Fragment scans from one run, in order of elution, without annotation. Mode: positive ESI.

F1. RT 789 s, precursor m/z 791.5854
Peak|MZ|Abund (%)
1|123.1028|3
2|173.0783|2
3|373.1817|4
4|384.3418|8
5|401.3553|4
6|402.3586|3
7|660.5677|2
8|666.6025|21
9|666.6270|5
10|684.6149|9
11|702.5832|3
12|702.6094|3
13|702.6470|10
14|706.6042|6
15|707.6014|3
16|723.6055|100
17|723.6710|3
18|791.5880|9

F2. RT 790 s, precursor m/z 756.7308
Peak|MZ|Abund (%)
1|74.0982|3
2|100.1111|3
3|105.0679|3
4|355.3028|4
5|358.3119|5
6|375.3346|4
7|384.3230|5
8|386.3427|29
9|395.1937|4
10|401.3526|9
11|403.3639|17
12|414.3710|35
13|431.3987|20
14|639.5768|20
15|646.6294|3
16|647.6365|14
17|657.5901|7
18|661.6099|3
19|664.6069|2
20|665.6480|2
21|667.6253|3
22|682.6390|2
23|683.6453|21
24|693.6321|5
25|697.6163|3
26|697.6572|94
27|698.6691|3
28|756.7208|100

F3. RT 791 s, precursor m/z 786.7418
Peak|MZ|Abund (%)
1|86.0980|8
2|102.0924|4
3|102.1275|100
4|122.0978|13
5|384.3179|16
6|386.3259|10
7|395.1859|5
8|396.1918|13
9|402.3642|6
10|414.2625|10
11|414.3741|8
12|470.4407|4
13|593.3652|5
14|645.6258|11
15|647.6659|10
16|665.5818|7
17|665.6082|12
18|665.6468|15
19|667.5731|7
20|667.6109|13
21|668.6141|7
22|669.5958|13
23|669.6188|25
24|669.6669|7
25|685.6221|5
26|687.6061|12
27|687.6225|22
28|695.6199|8
29|695.6609|7
30|697.6628|7
31|701.6099|5
32|713.6500|9
33|723.6499|7
34|726.5850|7
35|751.6918|8
36|769.4946|5

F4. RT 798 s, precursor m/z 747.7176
Peak|MZ|Abund (%)
1|355.2979|2
2|356.3023|2
3|384.3254|19
4|385.3279|23
5|401.3512|14
6|402.3563|20
7|665.5974|6
8|666.5999|100
9|684.6044|25
10|694.6248|2
11|701.6225|2
12|702.6176|56

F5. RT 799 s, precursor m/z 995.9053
Peak|MZ|Abund (%)
1|384.3260|13
2|401.3504|11
3|403.3639|2
4|414.3695|15
5|431.3951|11
6|665.5809|3
7|667.6049|7
8|693.6373|2
9|695.6406|100
10|950.9203|3
11|977.8629|5
12|977.9141|14
13|995.9048|90

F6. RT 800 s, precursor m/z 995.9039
Peak|MZ|Abund (%)
1|384.3282|19
2|401.3517|13
3|414.3708|11
4|431.4002|16
5|645.6003|5
6|667.6205|11
7|695.6414|100
8|977.8668|6
9|977.9107|16
10|995.9169|72

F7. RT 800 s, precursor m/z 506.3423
Peak|MZ|Abund (%)
1|45.0360|31
2|57.0721|18
3|60.0838|36
4|74.0988|100
5|80.0518|31
6|89.0536|22

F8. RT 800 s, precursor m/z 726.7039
Peak|MZ|Abund (%)
1|100.1124|3
2|364.3583|7
3|381.3850|24
4|645.6257|100
5|649.6310|2
6|649.6535|9
7|663.6389|27
8|667.6483|3
9|667.6884|3
10|681.6451|79
11|681.6997|5
12|726.7024|4

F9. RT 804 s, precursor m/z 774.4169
Peak|MZ|Abund (%)
1|74.0978|56
2|117.0915|5
3|121.0686|2
4|131.0892|3
5|147.0805|4
6|163.0824|2
7|367.2995|7
8|384.3209|29
9|384.3560|3
10|401.3532|25
11|401.3718|13
12|402.3434|4
13|412.3535|3
14|429.3795|13
15|665.5998|100
16|665.6224|7
17|665.6505|3
18|665.6616|7
19|667.6178|8
20|679.6244|7
21|683.5680|3
22|683.6036|42
23|685.6337|20
24|685.6710|5
25|693.6191|29
26|693.6707|6
27|697.6570|5
28|701.6040|41
29|701.6309|85
30|711.6129|5
31|729.6246|14
32|729.6627|14
33|774.4226|12

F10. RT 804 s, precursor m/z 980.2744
Peak|MZ|Abund (%)
1|147.0668|2
2|207.0401|1
3|221.0829|6
4|266.9910|6
5|272.0203|6
6|281.0531|22
7|295.0934|3
8|295.1129|3
9|326.9739|5
10|341.0101|18
11|341.0352|3
12|355.0601|5
13|355.0715|26
14|384.3311|3
15|400.9917|4
16|429.0847|16
17|429.1172|6
18|503.1030|48
19|963.8756|6
20|980.2852|100

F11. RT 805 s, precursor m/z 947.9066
Peak|MZ|Abund (%)
1|381.3785|3
2|381.3974|1
3|383.4124|2
4|645.6201|32
5|645.6691|5
6|647.6434|34
7|663.6143|3
8|663.6431|9
9|723.5840|7
10|929.8610|1
11|929.9327|7
12|947.8996|100

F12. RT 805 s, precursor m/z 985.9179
Peak|MZ|Abund (%)
1|384.3253|15
2|384.3383|7
3|385.3227|13
4|386.3178|3
5|386.3396|11
6|401.3507|31
7|402.3603|20
8|403.3697|3
9|403.3938|2
10|404.3674|2
11|645.6428|5
12|647.6506|3
13|665.5965|16
14|665.6199|25
15|666.5957|78
16|667.5985|47
17|667.6258|18
18|668.5947|8
19|668.6265|23
20|683.5959|6
21|684.6340|13
22|685.6024|6
23|685.6165|4
24|949.8314|5
25|949.8595|3
26|950.8623|36
27|967.8394|3
28|967.8727|5
29|967.8922|10
30|968.8726|100
31|968.9312|17

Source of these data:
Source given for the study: unidentified soil organisms
Mass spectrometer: TripleTOF 5600
Material: soil
Method: positive mode, TripleTOF 5600
Title: Nitrogen deposition soil samples
